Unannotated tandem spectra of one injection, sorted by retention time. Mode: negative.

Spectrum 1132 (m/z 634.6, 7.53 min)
> 50 %: m/z 414.7, 494.7, 496.7
20–50 %: m/z 126.9, 412.8, 492.7

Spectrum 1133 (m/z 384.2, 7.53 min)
> 50 %: m/z 284.1
5–20 %: m/z 285.1, 384.1
≤ 5 %: m/z 170.8, 172.8, 174.8, 285.1, 286.1

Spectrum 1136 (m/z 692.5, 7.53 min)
> 50 %: m/z 126.9, 158.8, 160.8, 190.9, 238.8
20–50 %: m/z 236.8, 250.8, 374.8, 452.8, 454.8

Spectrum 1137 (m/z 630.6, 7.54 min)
> 50 %: m/z 126.9, 412.7
20–50 %: m/z 296.9, 410.8, 414.7, 492.7, 494.7

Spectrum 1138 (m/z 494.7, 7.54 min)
> 50 %: m/z 126.9, 150.1

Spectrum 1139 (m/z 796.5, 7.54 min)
> 50 %: m/z 126.9
20–50 %: m/z 116.9, 638.5
5–20 %: m/z 160.9, 179.3, 600.6, 637.7

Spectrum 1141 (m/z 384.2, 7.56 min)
> 50 %: m/z 284.1
5–20 %: m/z 285.1, 384.2
≤ 5 %: m/z 286.1

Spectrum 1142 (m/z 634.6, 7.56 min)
> 50 %: m/z 126.9, 412.8, 414.7, 494.7
20–50 %: m/z 472.8, 492.7, 496.6, 496.7
5–20 %: m/z 352.8, 416.7

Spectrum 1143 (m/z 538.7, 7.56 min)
> 50 %: m/z 126.9, 172.8, 294.1, 299.0

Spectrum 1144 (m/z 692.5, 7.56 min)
> 50 %: m/z 126.9, 158.8, 160.8, 238.8, 454.8
20–50 %: m/z 192.9, 236.8, 240.8, 275.2, 452.8

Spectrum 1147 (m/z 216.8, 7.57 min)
> 50 %: m/z 172.8

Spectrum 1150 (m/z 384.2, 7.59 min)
> 50 %: m/z 284.1
5–20 %: m/z 285.1, 384.2
≤ 5 %: m/z 286.1

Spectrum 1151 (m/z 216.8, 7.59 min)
> 50 %: m/z 172.8
20–50 %: m/z 174.8

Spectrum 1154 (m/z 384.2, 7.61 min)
> 50 %: m/z 284.1
5–20 %: m/z 285.1, 384.2
≤ 5 %: m/z 115.8, 206.7, 285.2, 286.1, 367.2

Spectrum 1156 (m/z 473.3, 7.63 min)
> 50 %: m/z 473.3
5–20 %: m/z 126.9

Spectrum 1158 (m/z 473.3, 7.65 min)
> 50 %: m/z 473.3

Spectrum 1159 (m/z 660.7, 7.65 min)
> 50 %: m/z 126.9
20–50 %: m/z 216.8

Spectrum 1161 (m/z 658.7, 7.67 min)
> 50 %: m/z 126.9
20–50 %: m/z 216.8

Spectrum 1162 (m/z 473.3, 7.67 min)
> 50 %: m/z 473.3
5–20 %: m/z 126.9, 229.0

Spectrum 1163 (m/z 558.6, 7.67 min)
> 50 %: m/z 160.8, 473.3

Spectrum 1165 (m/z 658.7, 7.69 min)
> 50 %: m/z 126.9
5–20 %: m/z 172.8

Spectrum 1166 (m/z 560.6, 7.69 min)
> 50 %: m/z 126.9

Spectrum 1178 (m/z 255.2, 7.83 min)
> 50 %: m/z 255.2

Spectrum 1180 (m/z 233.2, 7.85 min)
> 50 %: m/z 233.2

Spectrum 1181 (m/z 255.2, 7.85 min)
> 50 %: m/z 255.2

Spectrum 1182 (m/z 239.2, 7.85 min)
> 50 %: m/z 239.2
20–50 %: m/z 221.1

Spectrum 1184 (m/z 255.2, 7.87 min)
> 50 %: m/z 255.2

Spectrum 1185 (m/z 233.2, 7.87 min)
> 50 %: m/z 233.2

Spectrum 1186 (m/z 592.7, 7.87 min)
> 50 %: m/z 126.9

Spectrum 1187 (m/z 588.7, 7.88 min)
> 50 %: m/z 488.3

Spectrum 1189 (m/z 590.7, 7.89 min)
> 50 %: m/z 126.9, 180.8

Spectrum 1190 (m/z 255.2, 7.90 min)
> 50 %: m/z 255.2

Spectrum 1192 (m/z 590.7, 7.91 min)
> 50 %: m/z 126.9, 216.8

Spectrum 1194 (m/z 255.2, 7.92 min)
> 50 %: m/z 255.2

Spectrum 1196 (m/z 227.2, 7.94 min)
> 50 %: m/z 227.2
5–20 %: m/z 123.0, 227.2

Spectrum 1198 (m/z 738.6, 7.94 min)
> 50 %: m/z 126.9
5–20 %: m/z 116.9, 160.8, 216.8, 238.8, 238.8, 240.8, 260.9, 414.9

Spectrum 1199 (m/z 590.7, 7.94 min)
> 50 %: m/z 126.9

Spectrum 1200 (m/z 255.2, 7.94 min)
> 50 %: m/z 255.2

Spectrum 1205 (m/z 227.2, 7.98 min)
> 50 %: m/z 227.2

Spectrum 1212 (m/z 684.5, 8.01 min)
> 50 %: m/z 126.9
5–20 %: m/z 286.7
≤ 5 %: m/z 238.8, 288.7

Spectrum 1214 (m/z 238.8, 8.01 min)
> 50 %: m/z 221.1

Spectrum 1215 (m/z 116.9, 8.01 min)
> 50 %: m/z 116.9

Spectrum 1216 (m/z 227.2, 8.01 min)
> 50 %: m/z 227.2

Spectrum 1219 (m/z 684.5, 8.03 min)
> 50 %: m/z 126.9
≤ 5 %: m/z 160.8, 240.8, 286.7, 288.7

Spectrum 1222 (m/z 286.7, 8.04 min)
> 50 %: m/z 227.2

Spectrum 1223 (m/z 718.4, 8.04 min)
> 50 %: m/z 126.9
≤ 5 %: m/z 128.9, 160.8

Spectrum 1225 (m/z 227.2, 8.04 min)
> 50 %: m/z 227.2
5–20 %: m/z 188.9

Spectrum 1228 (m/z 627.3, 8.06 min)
> 50 %: m/z 126.9

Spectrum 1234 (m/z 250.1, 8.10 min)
> 50 %: m/z 250.1

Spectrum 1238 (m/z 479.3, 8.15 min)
> 50 %: m/z 345.2
5–20 %: m/z 346.3

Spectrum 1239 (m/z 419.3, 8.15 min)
> 50 %: m/z 345.2
20–50 %: m/z 203.1
5–20 %: m/z 346.2

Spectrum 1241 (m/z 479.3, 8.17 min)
> 50 %: m/z 345.2
20–50 %: m/z 346.2

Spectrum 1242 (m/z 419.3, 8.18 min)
> 50 %: m/z 345.2
20–50 %: m/z 346.2
5–20 %: m/z 203.1, 297.2, 347.2, 347.2

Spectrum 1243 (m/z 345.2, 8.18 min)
> 50 %: m/z 345.3

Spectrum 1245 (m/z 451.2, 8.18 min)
> 50 %: m/z 407.3

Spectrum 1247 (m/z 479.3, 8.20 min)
> 50 %: m/z 345.2
20–50 %: m/z 346.2

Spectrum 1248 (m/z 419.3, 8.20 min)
> 50 %: m/z 345.2
20–50 %: m/z 346.3
5–20 %: m/z 155.1, 203.1, 298.2, 346.2

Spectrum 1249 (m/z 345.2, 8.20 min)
> 50 %: m/z 203.1, 345.2

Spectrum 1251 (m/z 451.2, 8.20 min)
> 50 %: m/z 389.3

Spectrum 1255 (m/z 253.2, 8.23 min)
> 50 %: m/z 253.2
20–50 %: m/z 253.2

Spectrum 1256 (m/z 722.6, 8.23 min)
> 50 %: m/z 160.8, 238.8, 240.8
20–50 %: m/z 126.9, 162.8, 236.8
5–20 %: m/z 158.8, 207.5, 242.8

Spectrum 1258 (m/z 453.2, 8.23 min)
> 50 %: m/z 126.9

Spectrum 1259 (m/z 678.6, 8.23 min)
> 50 %: m/z 126.9
20–50 %: m/z 158.8, 160.8, 238.8, 240.8, 252.7

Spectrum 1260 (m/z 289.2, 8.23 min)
> 50 %: m/z 289.2

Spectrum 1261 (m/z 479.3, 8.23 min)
> 50 %: m/z 345.2
20–50 %: m/z 346.2

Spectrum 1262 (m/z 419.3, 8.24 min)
> 50 %: m/z 345.2
5–20 %: m/z 171.1, 297.2, 346.2, 347.2, 347.3

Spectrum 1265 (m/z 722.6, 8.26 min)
> 50 %: m/z 126.9, 160.8, 240.8
20–50 %: m/z 162.8, 238.8, 242.7
5–20 %: m/z 158.8, 236.8
≤ 5 %: m/z 316.9, 320.8

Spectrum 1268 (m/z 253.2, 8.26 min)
> 50 %: m/z 253.2

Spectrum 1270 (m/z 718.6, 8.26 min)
> 50 %: m/z 126.9
5–20 %: m/z 158.8, 160.8, 236.8, 238.8, 240.8
≤ 5 %: m/z 286.7, 424.3

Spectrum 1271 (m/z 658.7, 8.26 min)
> 50 %: m/z 126.9
20–50 %: m/z 496.8

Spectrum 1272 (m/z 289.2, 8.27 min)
> 50 %: m/z 289.2

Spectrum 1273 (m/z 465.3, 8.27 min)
> 50 %: m/z 407.3
20–50 %: m/z 389.3
5–20 %: m/z 408.3

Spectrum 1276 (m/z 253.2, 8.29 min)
> 50 %: m/z 253.2

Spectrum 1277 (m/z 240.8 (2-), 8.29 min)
> 50 %: m/z 109.5, 221.1

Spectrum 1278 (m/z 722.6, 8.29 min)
> 50 %: m/z 126.9, 160.8, 238.8, 240.8
20–50 %: m/z 158.8, 162.8
5–20 %: m/z 203.8, 236.8, 242.7, 558.7

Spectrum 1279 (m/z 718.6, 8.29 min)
> 50 %: m/z 126.9
5–20 %: m/z 158.8, 236.8, 238.8
≤ 5 %: m/z 160.8, 240.8, 350.9

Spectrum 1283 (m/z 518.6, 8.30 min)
> 50 %: m/z 474.4

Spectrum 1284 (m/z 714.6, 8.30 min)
> 50 %: m/z 126.9
≤ 5 %: m/z 236.8, 238.8, 348.9

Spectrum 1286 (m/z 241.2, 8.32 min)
> 50 %: m/z 241.2

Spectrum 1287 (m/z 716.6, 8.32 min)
> 50 %: m/z 126.9
5–20 %: m/z 158.8, 238.8, 240.8
≤ 5 %: m/z 236.8, 286.7

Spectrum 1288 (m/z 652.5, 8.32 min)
> 50 %: m/z 126.9, 160.8, 162.8, 240.8, 577.3

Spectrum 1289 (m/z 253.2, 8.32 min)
> 50 %: m/z 253.2
5–20 %: m/z 235.2

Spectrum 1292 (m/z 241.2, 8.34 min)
> 50 %: m/z 241.2
5–20 %: m/z 224.0

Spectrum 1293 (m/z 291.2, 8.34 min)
> 50 %: m/z 291.2
20–50 %: m/z 236.1

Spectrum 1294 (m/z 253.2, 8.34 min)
> 50 %: m/z 253.2
≤ 5 %: m/z 235.2

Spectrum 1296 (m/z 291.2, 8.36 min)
> 50 %: m/z 291.2

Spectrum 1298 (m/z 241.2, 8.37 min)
> 50 %: m/z 241.2

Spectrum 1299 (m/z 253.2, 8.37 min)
> 50 %: m/z 253.2

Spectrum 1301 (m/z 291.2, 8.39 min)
> 50 %: m/z 291.2

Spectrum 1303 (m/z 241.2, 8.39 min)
> 50 %: m/z 241.2

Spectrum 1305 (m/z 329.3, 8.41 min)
> 50 %: m/z 329.3
5–20 %: m/z 311.3, 313.3

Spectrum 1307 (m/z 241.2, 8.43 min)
> 50 %: m/z 241.2

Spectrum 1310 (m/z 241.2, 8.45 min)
> 50 %: m/z 241.2
5–20 %: m/z 112.4, 241.2, 241.2

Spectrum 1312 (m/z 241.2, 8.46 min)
> 50 %: m/z 241.2

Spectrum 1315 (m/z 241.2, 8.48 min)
> 50 %: m/z 241.2

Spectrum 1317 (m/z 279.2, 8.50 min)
> 50 %: m/z 279.2

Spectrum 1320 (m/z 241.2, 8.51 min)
> 50 %: m/z 241.2

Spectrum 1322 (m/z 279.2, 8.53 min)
> 50 %: m/z 279.2

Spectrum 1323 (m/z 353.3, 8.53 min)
> 50 %: m/z 353.3

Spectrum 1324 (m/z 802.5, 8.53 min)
> 50 %: m/z 126.9
20–50 %: m/z 216.8, 240.8, 558.7, 560.7

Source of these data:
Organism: Asparagopsis taxiformis
Acquired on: Bruker timsTOF
Study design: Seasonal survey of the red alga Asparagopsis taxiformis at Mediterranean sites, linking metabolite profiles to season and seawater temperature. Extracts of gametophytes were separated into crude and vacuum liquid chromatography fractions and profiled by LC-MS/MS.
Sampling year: 2023
Material: gametophyte thalli
Time: Winter
Run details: fractiontype: F'
Study: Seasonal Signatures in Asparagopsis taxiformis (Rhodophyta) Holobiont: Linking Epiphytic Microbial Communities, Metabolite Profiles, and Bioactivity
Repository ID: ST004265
